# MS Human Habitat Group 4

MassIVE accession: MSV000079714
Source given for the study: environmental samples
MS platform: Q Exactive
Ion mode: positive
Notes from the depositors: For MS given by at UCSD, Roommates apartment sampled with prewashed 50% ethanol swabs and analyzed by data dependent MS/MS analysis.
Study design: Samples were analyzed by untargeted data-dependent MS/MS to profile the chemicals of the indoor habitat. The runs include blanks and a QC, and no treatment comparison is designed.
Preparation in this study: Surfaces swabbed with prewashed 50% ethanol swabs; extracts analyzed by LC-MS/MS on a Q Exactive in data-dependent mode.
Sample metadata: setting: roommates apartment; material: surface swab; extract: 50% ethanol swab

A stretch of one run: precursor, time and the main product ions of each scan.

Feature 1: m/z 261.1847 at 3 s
mass | 261.1848 | 149.0255 | 205.1251 | 116.0539 | 216.8164 | 163.1129
INTENSITY | 100.0 | 19.0 | 10.6 | 4.5 | 2.8 | 2.5

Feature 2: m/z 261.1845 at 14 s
mass | 261.1845 | 149.0236 | 205.1253 | 116.0541 | 163.1124
INTENSITY | 100.0 | 19.3 | 11.4 | 3.3 | 2.4

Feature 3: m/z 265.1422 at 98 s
mass | 139.0389 | 135.0822 | 175.0751 | 203.1094 | 161.0961 | 99.0443 | 187.1113 | 109.0650 | 119.0856 | 247.1369 | 121.0650 | 147.0804 | 165.0933 | 95.0495 | 105.0702 | 201.1303 | 193.0857 | 248.1335 | 175.1142 | 93.0702 | 159.1166 | 159.0824 | 207.1037 | 130.0515 | 111.0444 | 145.1011 | 157.1032 | 123.0820 | 125.0598 | 229.1221 | 173.0963 | 189.0910 | 149.0960 | 89.0601 | 131.0856 | 107.0857
INTENSITY | 100.0 | 85.8 | 84.8 | 83.7 | 79.1 | 73.4 | 73.3 | 71.8 | 70.7 | 70.7 | 66.8 | 61.7 | 60.8 | 58.2 | 54.4 | 53.8 | 53.0 | 52.8 | 52.7 | 52.5 | 51.2 | 51.0 | 51.0 | 45.4 | 44.7 | 44.7 | 43.8 | 43.4 | 43.4 | 41.3 | 39.6 | 39.2 | 39.1 | 38.5 | 38.2 | 37.0

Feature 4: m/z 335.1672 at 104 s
mass | 303.1410 | 335.1671 | 304.1443
INTENSITY | 100.0 | 48.7 | 16.7

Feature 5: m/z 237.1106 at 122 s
mass | 237.1095 | 109.0650 | 99.0444 | 95.0495 | 89.0601 | 177.0907 | 125.0598 | 221.1203 | 161.0958 | 191.1063 | 111.0807 | 123.0805 | 219.1048 | 175.1140 | 159.1166 | 121.0649 | 179.1091 | 135.0804 | 93.0703 | 219.1411 | 85.0653 | 149.0960 | 119.0856 | 133.1011 | 131.0855 | 107.0858 | 105.0701 | 81.0704 | 163.0749 | 97.0662 | 220.1372 | 203.1094 | 95.0859 | 133.0859 | 139.0752 | 159.0802
INTENSITY | 100.0 | 40.9 | 38.4 | 36.9 | 31.5 | 29.5 | 25.8 | 25.5 | 24.5 | 24.2 | 24.1 | 23.9 | 23.6 | 23.3 | 22.9 | 21.9 | 21.7 | 21.6 | 21.0 | 20.6 | 20.0 | 20.0 | 19.8 | 19.0 | 18.1 | 17.5 | 17.1 | 17.1 | 16.7 | 16.1 | 16.0 | 15.2 | 15.0 | 14.8 | 14.2 | 13.6

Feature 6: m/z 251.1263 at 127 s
mass | 251.1298 | 99.0443 | 233.1208 | 125.0597 | 101.0600 | 109.0650 | 85.0653 | 87.0446 | 173.0959 | 191.1062 | 145.1010 | 123.0805 | 205.1220 | 187.1114 | 95.0496 | 215.1063 | 105.0701 | 93.0703 | 121.0649 | 97.0651 | 135.0804 | 123.0441 | 131.0855 | 111.0807 | 175.1115 | 119.0856 | 107.0858 | 235.0993 | 95.0859 | 161.0959 | 113.0599 | 149.0960 | 207.1044 | 133.1011 | 81.0704 | 235.1362
INTENSITY | 100.0 | 34.7 | 30.8 | 30.0 | 26.5 | 25.7 | 25.6 | 24.2 | 24.1 | 23.7 | 23.3 | 22.1 | 21.8 | 21.0 | 19.6 | 18.3 | 16.7 | 16.6 | 16.2 | 15.4 | 14.4 | 13.7 | 13.6 | 13.0 | 13.0 | 13.0 | 12.8 | 12.6 | 12.6 | 12.5 | 12.2 | 11.8 | 11.7 | 11.6 | 11.6 | 11.4

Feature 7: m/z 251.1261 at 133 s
mass | 251.1295 | 101.0600 | 99.0444 | 191.1057 | 173.0959 | 85.0653 | 187.1114 | 145.1010 | 233.1205 | 125.0597 | 109.0650 | 107.0858 | 235.0984 | 123.0805 | 95.0495 | 215.1061 | 205.1251 | 93.0703 | 175.1141 | 135.0804 | 131.0855 | 119.0857 | 121.0649 | 105.0701 | 133.1011 | 97.0651 | 95.0859 | 217.1218 | 117.0548 | 149.0959 | 111.0807 | 189.1271 | 81.0704 | 157.1011 | 209.1170 | 107.0494
INTENSITY | 100.0 | 26.8 | 23.2 | 22.5 | 21.9 | 20.6 | 20.4 | 20.2 | 19.8 | 19.7 | 18.6 | 15.6 | 15.2 | 15.1 | 14.5 | 14.4 | 14.3 | 13.8 | 13.0 | 12.3 | 12.1 | 11.9 | 11.7 | 11.6 | 10.5 | 10.5 | 10.4 | 10.4 | 10.4 | 10.1 | 10.1 | 9.8 | 9.7 | 9.5 | 9.4 | 9.3

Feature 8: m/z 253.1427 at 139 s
mass | 209.1169 | 125.0597 | 195.1003 | 235.1362 | 109.0650 | 217.1224 | 85.0652 | 253.1458 | 231.0535 | 189.1272 | 107.0857 | 99.0444 | 111.0807 | 105.0701 | 123.0805 | 121.0649 | 157.1031 | 113.0598 | 95.0859 | 175.1115 | 95.0495 | 93.0703 | 97.0651 | 101.0600 | 81.0704 | 119.0856 | 149.0959 | 191.1063 | 177.0907 | 135.0803 | 125.0961 | 133.1011 | 167.1065 | 171.1189 | 193.1248 | 207.1376
INTENSITY | 100.0 | 86.4 | 82.3 | 81.2 | 80.6 | 80.1 | 77.5 | 76.8 | 75.7 | 70.8 | 70.3 | 67.7 | 65.3 | 56.2 | 52.7 | 52.0 | 51.9 | 49.3 | 49.0 | 48.8 | 48.7 | 48.6 | 48.3 | 46.4 | 45.1 | 43.0 | 42.3 | 41.3 | 40.0 | 39.0 | 37.8 | 36.7 | 36.1 | 35.9 | 35.1 | 34.0

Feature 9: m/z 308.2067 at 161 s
mass | 99.0455 | 139.0519 | 109.0650 | 123.0821 | 125.0598 | 125.0977 | 111.0820 | 107.0858 | 291.1641 | 99.0819 | 117.0562 | 95.0496 | 163.1140 | 151.0773 | 205.1222 | 291.2008 | 149.0980 | 85.0653 | 95.0860 | 135.0821 | 93.0713 | 101.0600 | 145.1030 | 133.1030 | 81.0712 | 97.0663 | 291.1360 | 119.0871 | 105.0714 | 127.0770 | 109.1014 | 121.0664 | 161.0983 | 165.0909 | 83.0496 | 121.1028
INTENSITY | 100.0 | 91.7 | 89.6 | 87.7 | 76.5 | 70.5 | 70.3 | 68.4 | 67.4 | 67.1 | 61.4 | 60.2 | 60.1 | 59.2 | 57.9 | 54.4 | 53.0 | 51.6 | 51.6 | 50.7 | 49.9 | 48.8 | 45.7 | 44.7 | 44.2 | 44.0 | 43.1 | 41.5 | 41.2 | 40.8 | 38.7 | 38.0 | 37.3 | 36.9 | 36.4 | 36.3

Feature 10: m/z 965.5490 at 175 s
mass | 965.5483 | 181.0516
INTENSITY | 100.0 | 0.7

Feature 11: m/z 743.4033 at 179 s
mass | 743.4022 | 683.3817 | 81.0340 | 83.0505 | 79.0554 | 95.0505 | 384.2408 | 89.0609 | 400.2053 | 93.0711 | 97.0659 | 684.4000 | 123.0818 | 105.0711 | 167.0721
INTENSITY | 100.0 | 1.9 | 1.0 | 0.9 | 0.8 | 0.7 | 0.7 | 0.7 | 0.7 | 0.6 | 0.6 | 0.5 | 0.5 | 0.5 | 0.5

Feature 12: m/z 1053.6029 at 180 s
mass | 1053.6007
INTENSITY | 100.0

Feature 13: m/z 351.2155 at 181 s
mass | 351.2202 | 99.0444 | 123.0805 | 109.0650 | 333.2095 | 293.1776 | 107.0858 | 235.0976 | 149.0961 | 93.0703 | 125.0962 | 85.0653 | 145.1011 | 95.0495 | 95.0869 | 135.0804 | 125.0598 | 333.1732 | 101.0601 | 335.1909 | 119.0857 | 165.0930 | 153.0909 | 111.0807 | 161.0960 | 97.0651 | 105.0702 | 317.1767 | 121.0649 | 81.0704 | 103.0757 | 163.1116 | 133.1011 | 151.0754 | 183.1038 | 195.1039
INTENSITY | 100.0 | 7.6 | 5.2 | 5.1 | 5.0 | 4.9 | 4.8 | 4.8 | 4.4 | 4.4 | 4.3 | 3.7 | 3.6 | 3.6 | 3.6 | 3.5 | 3.4 | 3.3 | 3.3 | 3.3 | 3.3 | 3.3 | 3.2 | 3.2 | 3.1 | 3.0 | 2.9 | 2.9 | 2.9 | 2.9 | 2.9 | 2.8 | 2.8 | 2.7 | 2.7 | 2.7

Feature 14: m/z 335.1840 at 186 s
mass | 335.1825 | 99.0444 | 125.0961 | 107.0858 | 153.0909 | 93.0703 | 85.0652 | 123.0804 | 109.0651 | 133.1012 | 149.0960 | 95.0496 | 145.1011 | 95.0859 | 317.1792 | 151.1116 | 97.0651 | 81.0705 | 169.1221 | 119.0857 | 121.0649 | 209.1200 | 135.0803 | 101.0600 | 161.0982 | 125.0597 | 105.0701 | 181.0493 | 111.0807 | 87.0445 | 109.1014 | 121.1027 | 151.0752 | 113.0599 | 179.1090 | 91.0547
INTENSITY | 100.0 | 15.9 | 14.0 | 11.2 | 10.4 | 10.3 | 10.2 | 9.8 | 9.8 | 9.1 | 8.8 | 8.4 | 8.4 | 8.2 | 8.0 | 7.9 | 7.8 | 7.8 | 7.4 | 7.4 | 7.3 | 7.3 | 7.3 | 6.9 | 6.8 | 6.7 | 6.7 | 6.7 | 6.5 | 5.9 | 5.7 | 5.7 | 5.5 | 5.4 | 5.4 | 5.3

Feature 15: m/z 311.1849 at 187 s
mass | 89.0601 | 127.1117 | 107.0857 | 125.0961 | 311.1878 | 99.0443 | 123.0805 | 295.2128 | 93.0702 | 115.0867 | 155.1064 | 225.1155 | 109.1014 | 111.0806 | 151.0389 | 95.0859 | 125.0596 | 149.0960 | 81.0703 | 133.0874 | 137.0959 | 95.0495 | 109.0650 | 97.0651 | 119.0856 | 135.0804 | 105.0701 | 293.1790 | 209.1169 | 121.1027 | 99.0818 | 133.1027 | 127.0753 | 275.2049 | 145.1011 | 153.0908
INTENSITY | 100.0 | 86.2 | 82.6 | 81.9 | 70.3 | 70.3 | 66.2 | 65.0 | 64.0 | 59.9 | 59.1 | 59.0 | 55.4 | 55.2 | 54.6 | 51.6 | 47.6 | 46.8 | 46.7 | 45.8 | 45.4 | 44.6 | 44.2 | 43.8 | 43.5 | 42.8 | 42.4 | 41.3 | 40.5 | 39.4 | 38.6 | 38.2 | 38.2 | 37.8 | 37.4 | 36.8

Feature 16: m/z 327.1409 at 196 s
mass | 327.1414 | 229.1043 | 95.0859 | 81.0704 | 93.0703 | 107.0857 | 125.0961 | 123.0805 | 109.1014 | 111.0806 | 109.0650 | 147.1166 | 97.0651 | 291.1999 | 133.1011 | 121.1012 | 99.0443 | 105.0701 | 119.0856 | 171.1190 | 95.0495 | 145.1010 | 83.0497 | 76.0399 | 85.0653 | 173.1348 | 131.0855 | 153.0909 | 135.0803 | 137.0596 | 189.1299 | 211.0940 | 125.0597 | 79.0547 | 163.1138 | 139.0751
INTENSITY | 100.0 | 22.2 | 19.1 | 18.7 | 17.6 | 15.4 | 13.2 | 12.7 | 12.0 | 11.7 | 11.6 | 10.7 | 10.3 | 9.7 | 9.5 | 9.3 | 9.3 | 8.6 | 8.5 | 8.3 | 8.3 | 7.9 | 7.9 | 7.9 | 7.5 | 7.4 | 7.4 | 7.3 | 7.2 | 7.2 | 7.0 | 7.0 | 7.0 | 7.0 | 6.6 | 6.5

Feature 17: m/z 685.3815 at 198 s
mass | 685.3790 | 89.0602 | 87.0445 | 81.0341 | 133.0859 | 79.0555 | 137.0597 | 95.0506 | 83.0504 | 181.0493 | 107.0505 | 97.0661 | 167.0722 | 105.0712 | 184.0759 | 131.0871 | 109.0661 | 93.0711 | 81.0712 | 91.0556 | 107.0869
INTENSITY | 100.0 | 2.0 | 1.4 | 1.3 | 1.0 | 0.9 | 0.9 | 0.8 | 0.8 | 0.8 | 0.7 | 0.6 | 0.6 | 0.6 | 0.6 | 0.6 | 0.6 | 0.5 | 0.5 | 0.5 | 0.5

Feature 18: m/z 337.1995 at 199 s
mass | 337.1979 | 101.0600 | 93.0703 | 99.0444 | 123.0804 | 95.0859 | 133.1010 | 209.1166 | 319.1954 | 107.0857 | 109.0650 | 85.0653 | 151.1115 | 153.0928 | 175.1140 | 145.1011 | 301.1845 | 149.0959 | 125.0962 | 135.0803 | 121.0649 | 119.0857 | 81.0704 | 179.1090 | 95.0495 | 111.0806 | 157.1030 | 163.1115 | 105.0701 | 151.0753 | 125.0597 | 97.0651 | 147.1167 | 87.0445 | 109.1013 | 121.1012
INTENSITY | 100.0 | 12.1 | 8.1 | 8.0 | 7.7 | 7.6 | 7.5 | 7.4 | 7.1 | 7.1 | 7.0 | 6.7 | 6.5 | 6.3 | 6.2 | 5.9 | 5.6 | 5.5 | 5.5 | 5.4 | 5.3 | 5.2 | 5.0 | 4.9 | 4.8 | 4.7 | 4.7 | 4.6 | 4.6 | 4.3 | 4.3 | 4.2 | 4.1 | 4.1 | 4.0 | 4.0

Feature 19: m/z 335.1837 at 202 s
mass | 335.1826 | 99.0444 | 93.0703 | 85.0653 | 123.0804 | 107.0857 | 95.0859 | 101.0600 | 125.0961 | 149.0961 | 133.1011 | 209.1166 | 109.0650 | 317.1794 | 121.0648 | 151.1116 | 111.0807 | 125.0597 | 81.0704 | 145.1010 | 135.0804 | 119.0856 | 109.1014 | 97.0652 | 121.1012 | 191.1064 | 95.0495 | 319.1956 | 105.0701 | 175.1114 | 161.0960 | 131.0854 | 173.0959 | 157.1032 | 299.1686 | 163.1139
INTENSITY | 100.0 | 6.6 | 6.1 | 5.8 | 5.8 | 5.7 | 5.5 | 5.4 | 5.2 | 5.0 | 4.9 | 4.9 | 4.5 | 4.5 | 4.4 | 4.4 | 4.4 | 4.4 | 4.3 | 4.2 | 4.1 | 4.0 | 4.0 | 3.5 | 3.4 | 3.4 | 3.4 | 3.3 | 3.2 | 3.2 | 3.1 | 3.1 | 3.1 | 2.9 | 2.9 | 2.7

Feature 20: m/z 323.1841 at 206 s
mass | 323.1880 | 219.1739 | 111.0442 | 101.0600 | 123.0805 | 95.0859 | 135.0803 | 99.0444 | 93.0283 | 93.0702 | 129.0546 | 107.0858 | 145.1010 | 133.1011 | 111.0807 | 109.0650 | 95.0495 | 81.0704 | 125.0962 | 147.1165 | 83.0496 | 305.1790 | 119.0856 | 149.0961 | 159.1035 | 76.0399 | 153.0907 | 231.1741 | 163.1116 | 121.1013 | 105.0701 | 85.0653 | 213.1633 | 137.0960 | 161.0958 | 159.1186
INTENSITY | 100.0 | 35.5 | 29.7 | 27.9 | 27.7 | 25.6 | 25.5 | 24.7 | 23.5 | 21.5 | 21.2 | 20.7 | 20.6 | 19.9 | 19.3 | 18.5 | 18.5 | 18.2 | 17.9 | 17.8 | 17.5 | 17.5 | 17.1 | 17.0 | 16.1 | 15.7 | 15.6 | 15.5 | 15.3 | 15.2 | 15.1 | 14.2 | 14.2 | 13.7 | 13.6 | 13.3

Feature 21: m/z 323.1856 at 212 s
mass | 323.1889 | 135.0820 | 95.0859 | 123.0820 | 93.0703 | 107.0857 | 99.0444 | 81.0704 | 109.0649 | 95.0495 | 111.0807 | 163.0773 | 119.0856 | 289.1841 | 153.0908 | 105.0701 | 121.0648 | 305.1797 | 149.0959 | 125.0961 | 97.0662 | 133.1010 | 121.1013 | 109.1014 | 91.0547 | 85.0652 | 137.0959 | 161.0959 | 307.1954 | 145.1010 | 125.0613 | 159.1166 | 151.0751 | 83.0504 | 111.0443 | 151.1136
INTENSITY | 100.0 | 52.7 | 48.4 | 46.6 | 46.0 | 42.3 | 40.7 | 37.9 | 37.7 | 36.7 | 35.8 | 35.0 | 33.7 | 33.4 | 32.1 | 31.3 | 31.3 | 31.1 | 30.2 | 29.8 | 29.5 | 28.2 | 27.4 | 26.8 | 26.2 | 26.1 | 26.0 | 25.6 | 24.9 | 23.6 | 23.2 | 22.8 | 22.7 | 22.6 | 21.7 | 21.6

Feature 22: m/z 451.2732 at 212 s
mass | 451.2707 | 99.0444 | 125.0961 | 89.0601 | 107.0857 | 95.0860 | 109.0650 | 93.0702 | 111.0807 | 121.0398 | 433.2669 | 123.0805 | 95.0495 | 393.2268 | 137.0598 | 153.0908 | 183.1026 | 109.1014 | 165.0907 | 137.0960 | 135.0805 | 81.0704 | 335.1827 | 161.0959 | 133.1008 | 149.0958 | 251.1247 | 101.0600 | 97.0651 | 119.0857 | 133.0860 | 121.1013 | 111.0442 | 125.0598 | 127.0752 | 145.1010
INTENSITY | 100.0 | 11.5 | 10.8 | 9.1 | 8.2 | 7.7 | 7.6 | 7.6 | 7.6 | 7.3 | 6.9 | 6.9 | 6.5 | 6.4 | 6.2 | 5.9 | 5.8 | 5.7 | 5.7 | 5.7 | 5.7 | 5.6 | 5.5 | 5.4 | 5.4 | 5.4 | 5.2 | 5.0 | 4.7 | 4.7 | 4.7 | 4.6 | 4.5 | 4.5 | 4.3 | 4.3

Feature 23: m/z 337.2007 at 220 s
mass | 337.2042 | 209.1200 | 107.0857 | 151.1116 | 99.0443 | 123.0819 | 93.0702 | 95.0859 | 133.1028 | 109.0650 | 149.0978 | 319.1951 | 163.0750 | 111.0806 | 81.0704 | 119.0857 | 135.0802 | 279.2452 | 125.0961 | 97.0661 | 153.0909 | 121.1013 | 301.1478 | 321.1758 | 85.0652 | 151.0752 | 109.1014 | 95.0495 | 301.1843 | 234.1823 | 126.0526 | 125.0596 | 145.1010 | 121.0649 | 139.0751 | 163.1115
INTENSITY | 100.0 | 25.1 | 20.6 | 18.7 | 18.4 | 18.3 | 17.3 | 16.5 | 15.4 | 15.1 | 14.6 | 14.6 | 14.6 | 14.3 | 13.7 | 12.8 | 12.8 | 12.7 | 12.1 | 12.1 | 11.8 | 11.7 | 11.4 | 11.3 | 11.3 | 11.0 | 10.8 | 10.6 | 10.5 | 10.3 | 10.1 | 10.0 | 10.0 | 9.9 | 9.9 | 9.8

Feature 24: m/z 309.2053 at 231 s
mass | 309.2092 | 291.1999 | 107.0857 | 95.0859 | 125.0962 | 109.1014 | 99.0444 | 123.0804 | 81.0704 | 293.2157 | 93.0702 | 151.1115 | 119.0856 | 273.1888 | 111.0807 | 133.1011 | 275.2045 | 109.0650 | 149.0960 | 99.0808 | 121.1013 | 145.1010 | 105.0701 | 127.1117 | 163.1117 | 85.0652 | 97.0651 | 135.0802 | 95.0495 | 137.0960 | 147.1165 | 139.1115 | 155.1064 | 83.0860 | 83.0496 | 165.1273
INTENSITY | 100.0 | 91.9 | 80.5 | 77.2 | 74.7 | 69.0 | 67.3 | 65.3 | 64.1 | 63.0 | 61.4 | 57.8 | 57.5 | 56.6 | 55.2 | 53.9 | 52.1 | 51.9 | 51.8 | 50.4 | 49.6 | 46.8 | 43.2 | 40.6 | 40.6 | 40.0 | 39.5 | 38.3 | 38.2 | 36.9 | 36.9 | 35.3 | 34.4 | 34.4 | 33.0 | 32.4

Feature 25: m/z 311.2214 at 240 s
mass | 95.0859 | 107.0857 | 123.0805 | 81.0704 | 125.0960 | 93.0702 | 275.2044 | 121.1012 | 109.1014 | 275.1682 | 119.0856 | 149.0960 | 133.1010 | 257.1573 | 111.0806 | 293.2154 | 105.0701 | 97.0652 | 147.1167 | 99.0444 | 127.1116 | 135.1168 | 135.0804 | 109.0650 | 159.0804 | 83.0861 | 145.1011 | 311.2249 | 99.0808 | 293.1792 | 137.0959 | 85.0653 | 86.0969 | 79.0548 | 151.1118 | 155.1064
INTENSITY | 100.0 | 98.5 | 97.4 | 91.7 | 89.3 | 86.7 | 84.9 | 81.1 | 75.7 | 65.0 | 62.9 | 59.8 | 58.9 | 56.8 | 53.6 | 53.1 | 53.0 | 52.8 | 51.9 | 50.1 | 47.7 | 47.7 | 46.6 | 46.5 | 46.3 | 45.4 | 45.4 | 44.2 | 42.7 | 42.0 | 42.0 | 39.8 | 39.8 | 38.7 | 38.4 | 38.1

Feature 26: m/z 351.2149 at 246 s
mass | 351.2139 | 95.0859 | 107.0858 | 99.0444 | 101.0600 | 93.0703 | 81.0704 | 123.0805 | 119.0857 | 109.1015 | 149.0979 | 125.0961 | 83.0860 | 89.0602 | 333.1755 | 105.0701 | 121.1013 | 111.0819 | 85.0653 | 145.1010 | 135.0804 | 125.0598 | 147.1167 | 95.0495 | 133.1011 | 333.2122 | 163.1118 | 109.0662 | 97.0651 | 97.1016 | 131.0855 | 99.0809 | 121.0649 | 111.0445 | 151.1135 | 139.0770
INTENSITY | 100.0 | 9.1 | 7.5 | 7.5 | 7.1 | 6.7 | 6.6 | 6.3 | 6.1 | 5.3 | 5.1 | 4.9 | 4.9 | 4.7 | 4.7 | 4.6 | 4.5 | 4.3 | 4.3 | 4.2 | 4.2 | 4.1 | 4.0 | 4.0 | 4.0 | 3.9 | 3.8 | 3.8 | 3.7 | 3.6 | 3.5 | 3.5 | 3.4 | 3.4 | 3.4 | 3.3

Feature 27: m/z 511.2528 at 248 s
mass | 511.2502 | 131.0703 | 125.0961 | 267.1201 | 89.0602 | 107.0858 | 441.2086 | 99.0443 | 87.0445 | 95.0860 | 184.0732 | 81.0704 | 101.0600 | 149.0980 | 135.0802 | 123.0804 | 93.0703 | 109.1026 | 111.0806 | 95.0496 | 109.0650 | 183.1039 | 133.0860 | 153.0929 | 104.1073 | 121.1028 | 133.1013 | 165.0906 | 163.1115 | 83.0496 | 147.1167 | 97.0652 | 143.1085 | 119.0857 | 227.1309 | 447.3446
INTENSITY | 100.0 | 10.6 | 8.7 | 8.1 | 7.5 | 6.8 | 6.3 | 6.3 | 5.7 | 5.7 | 5.6 | 5.5 | 5.2 | 4.9 | 4.8 | 4.8 | 4.6 | 4.2 | 4.1 | 4.0 | 4.0 | 4.0 | 3.9 | 3.8 | 3.8 | 3.7 | 3.7 | 3.6 | 3.6 | 3.4 | 3.3 | 3.3 | 3.3 | 3.3 | 3.2 | 3.2

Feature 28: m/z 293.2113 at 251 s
mass | 293.2153 | 277.1839 | 259.1687 | 95.0859 | 151.1116 | 93.0702 | 107.0857 | 95.0495 | 81.0704 | 121.1012 | 133.1011 | 275.2045 | 119.0856 | 147.1166 | 149.0959 | 109.1014 | 123.0804 | 165.1272 | 105.0701 | 125.0961 | 277.1480 | 107.0493 | 99.0807 | 145.1010 | 131.0854 | 163.1115 | 177.0543 | 109.0649 | 127.1117 | 209.1169 | 159.1166 | 97.0651 | 161.0960 | 175.1140 | 277.2198 | 135.1168
INTENSITY | 100.0 | 95.6 | 95.4 | 87.0 | 86.3 | 85.2 | 84.5 | 73.6 | 69.9 | 65.1 | 61.6 | 60.9 | 57.8 | 56.0 | 53.6 | 52.2 | 49.5 | 47.8 | 46.2 | 44.4 | 44.0 | 43.9 | 43.2 | 43.0 | 42.8 | 42.6 | 41.9 | 40.3 | 40.3 | 39.5 | 39.3 | 37.1 | 36.7 | 36.6 | 36.0 | 35.5

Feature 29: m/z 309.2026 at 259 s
mass | 291.1940 | 95.0859 | 81.0704 | 107.0858 | 99.0444 | 193.1222 | 123.0805 | 109.1013 | 275.2045 | 93.0702 | 119.0856 | 137.0596 | 293.2156 | 273.1838 | 105.0701 | 121.1013 | 125.0961 | 133.1011 | 99.0808 | 107.0494 | 162.0673 | 137.0959 | 109.0649 | 83.0860 | 149.0960 | 133.0648 | 91.0555 | 135.1167 | 145.1012 | 163.1117 | 111.0806 | 151.1115 | 147.1167 | 97.0652 | 97.1015 | 131.0855
INTENSITY | 100.0 | 93.6 | 79.2 | 74.9 | 71.9 | 70.4 | 65.8 | 65.4 | 64.6 | 61.8 | 61.5 | 57.2 | 55.3 | 55.1 | 53.2 | 51.3 | 50.2 | 47.6 | 45.2 | 43.8 | 43.2 | 41.6 | 41.3 | 40.9 | 39.6 | 38.1 | 36.6 | 36.3 | 35.7 | 35.1 | 35.0 | 34.9 | 34.6 | 33.6 | 32.7 | 32.0

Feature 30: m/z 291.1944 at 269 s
mass | 291.1948 | 273.1845 | 93.0703 | 275.2047 | 95.0859 | 121.1013 | 107.0858 | 81.0704 | 151.1117 | 149.0960 | 133.1011 | 119.0857 | 79.0555 | 135.0803 | 145.1011 | 135.1167 | 105.0703 | 109.0651 | 95.0496 | 109.1014 | 147.1168 | 123.0804 | 131.0855 | 163.1115 | 125.0961 | 175.1115 | 137.0960 | 99.0818 | 159.1188 | 233.1535 | 99.0445 | 274.1903 | 255.1749 | 97.0651 | 85.0662 | 91.0546
INTENSITY | 100.0 | 37.0 | 35.1 | 31.9 | 31.6 | 31.6 | 29.2 | 28.9 | 24.0 | 21.9 | 21.0 | 20.2 | 19.8 | 19.8 | 19.8 | 19.8 | 17.8 | 17.8 | 17.7 | 17.7 | 17.6 | 17.2 | 17.1 | 16.3 | 15.2 | 15.0 | 14.5 | 13.4 | 12.9 | 12.8 | 12.7 | 12.2 | 11.2 | 10.8 | 10.7 | 10.7
